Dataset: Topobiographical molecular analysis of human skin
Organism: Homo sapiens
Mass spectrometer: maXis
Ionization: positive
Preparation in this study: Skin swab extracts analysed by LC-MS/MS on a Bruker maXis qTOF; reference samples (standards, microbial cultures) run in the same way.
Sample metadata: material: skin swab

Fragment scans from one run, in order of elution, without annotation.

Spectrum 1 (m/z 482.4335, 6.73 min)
133.086:28 177.110:27 183.208:15 221.137:14 243.159:9 265.168:10 283.175:100 284.178:21 465.379:86 466.385:28

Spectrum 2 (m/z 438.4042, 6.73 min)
133.087:26 177.112:11 183.208:12 195.124:10 239.149:80 240.154:10 355.282:29 356.288:42 421.352:100 422.357:17

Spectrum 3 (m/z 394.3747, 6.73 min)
133.084:16 163.106:6 177.112:10 191.142:7 195.122:94 196.127:8 355.654:7 377.327:100 378.329:13 392.282:6

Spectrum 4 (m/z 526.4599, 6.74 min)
133.087:22 177.111:18 183.213:7 221.141:10 265.168:10 315.292:8 327.203:54 328.208:23 509.405:100 510.408:42

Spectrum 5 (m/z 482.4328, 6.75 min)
133.085:15 177.111:9 183.212:9 195.122:8 227.236:10 283.176:56 284.178:18 465.378:100 466.382:36 467.380:12

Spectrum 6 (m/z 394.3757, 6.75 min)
107.070:10 113.133:14 133.085:23 149.023:11 177.114:26 183.208:10 195.122:100 377.325:79 378.328:23 379.330:10

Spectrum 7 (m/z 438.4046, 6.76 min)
133.084:22 177.107:9 195.121:9 199.126:9 239.150:100 240.154:11 355.284:23 356.287:10 421.351:61 422.354:20

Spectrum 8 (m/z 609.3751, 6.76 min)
115.074:40 121.060:44 141.118:45 149.063:64 155.077:40 163.076:49 177.123:69 265.170:42 597.457:84 607.323:100

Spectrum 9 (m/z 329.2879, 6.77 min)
121.101:27 123.117:16 135.117:29 149.132:17 219.210:97 220.214:21 237.222:100 238.225:21 311.257:51 312.262:15

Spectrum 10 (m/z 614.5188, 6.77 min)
133.086:13 177.111:11 221.138:19 265.165:12 309.195:12 415.254:15 416.256:11 597.457:100 598.458:31 599.463:15

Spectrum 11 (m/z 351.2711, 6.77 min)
106.066:11 133.085:21 151.096:100 151.138:11 152.099:21 153.100:15 239.234:15 313.288:12 333.303:35 334.300:27

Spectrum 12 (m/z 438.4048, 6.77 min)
133.085:22 177.113:12 183.213:6 195.124:5 239.150:100 240.149:14 271.262:6 421.353:73 422.356:23 423.364:7

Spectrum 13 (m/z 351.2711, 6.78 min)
120.957:6 125.132:7 127.152:6 133.085:8 151.096:100 152.100:9 308.225:6 333.298:16 348.740:8 349.246:6

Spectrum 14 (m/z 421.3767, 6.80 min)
129.018:37 133.086:54 185.081:48 213.075:36 217.034:31 239.149:100 240.152:24 259.156:64 273.098:36 329.159:23

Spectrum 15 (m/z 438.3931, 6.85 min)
133.084:43 177.111:11 189.044:7 195.119:8 239.149:100 240.153:10 273.033:6 315.282:6 421.351:75 422.356:15

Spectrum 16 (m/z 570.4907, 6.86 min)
133.085:25 177.112:20 183.210:13 221.137:18 315.287:11 327.200:18 371.226:54 372.229:12 553.432:100 554.434:38

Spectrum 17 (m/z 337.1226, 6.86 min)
95.089:33 123.079:41 190.156:33 226.217:37 252.122:33 279.230:38 299.259:75 300.261:100 313.149:46 319.194:35

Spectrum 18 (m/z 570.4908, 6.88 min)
133.085:9 177.113:16 221.140:15 265.166:6 271.258:7 315.292:21 371.228:52 553.431:100 554.433:43 555.440:10

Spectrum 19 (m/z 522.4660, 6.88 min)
145.122:100 177.114:13 217.180:24 221.133:10 283.178:13 289.236:16 327.201:29 443.336:27 505.408:18 509.404:55

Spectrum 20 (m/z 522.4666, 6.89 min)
123.081:9 133.086:12 145.122:85 217.177:12 285.183:10 289.236:10 327.202:43 443.332:32 444.341:10 509.401:100

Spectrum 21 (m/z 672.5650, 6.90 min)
173.152:80 231.193:100 289.237:59 314.868:23 331.199:26 405.325:31 564.695:23 655.502:45 656.504:38 657.447:23

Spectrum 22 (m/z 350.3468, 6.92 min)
107.070:6 111.120:5 119.084:7 125.138:5 133.086:18 151.096:100 152.099:11 331.258:8 333.300:31 334.304:7

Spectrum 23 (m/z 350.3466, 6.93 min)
107.069:8 119.086:6 133.084:26 151.096:100 183.209:13 227.237:7 331.267:5 333.300:44 334.302:9 348.258:10

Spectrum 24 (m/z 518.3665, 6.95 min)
123.041:5 133.084:9 177.088:7 239.148:5 408.228:5 421.352:100 422.355:17 423.357:5 438.379:23 439.386:14

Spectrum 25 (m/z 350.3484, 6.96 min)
95.084:11 107.069:9 150.947:10 151.096:100 152.099:28 217.160:10 219.175:9 221.104:9 309.242:13 333.297:34

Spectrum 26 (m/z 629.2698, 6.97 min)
98.063:58 183.103:75 213.148:67 261.111:69 307.033:64 355.290:81 370.139:83 384.766:72 386.176:72 626.360:100

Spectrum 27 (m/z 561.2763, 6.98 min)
233.090:9 304.252:9 305.218:8 306.225:10 465.379:61 466.383:13 482.406:100 483.408:40 559.207:15 559.379:27

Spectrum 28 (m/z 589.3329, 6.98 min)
221.077:38 282.127:100 303.184:66 469.349:75 470.351:51 510.432:56 546.363:53 551.362:82 569.370:67 570.377:42

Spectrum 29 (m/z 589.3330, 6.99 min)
142.937:100 240.089:39 282.128:71 469.351:85 509.333:39 510.436:65 511.442:49 546.359:67 551.359:57 569.374:87

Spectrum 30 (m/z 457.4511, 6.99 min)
109.099:11 111.114:13 211.205:100 212.207:9 229.217:48 230.217:11 247.225:13 360.178:12 423.355:8 455.309:10
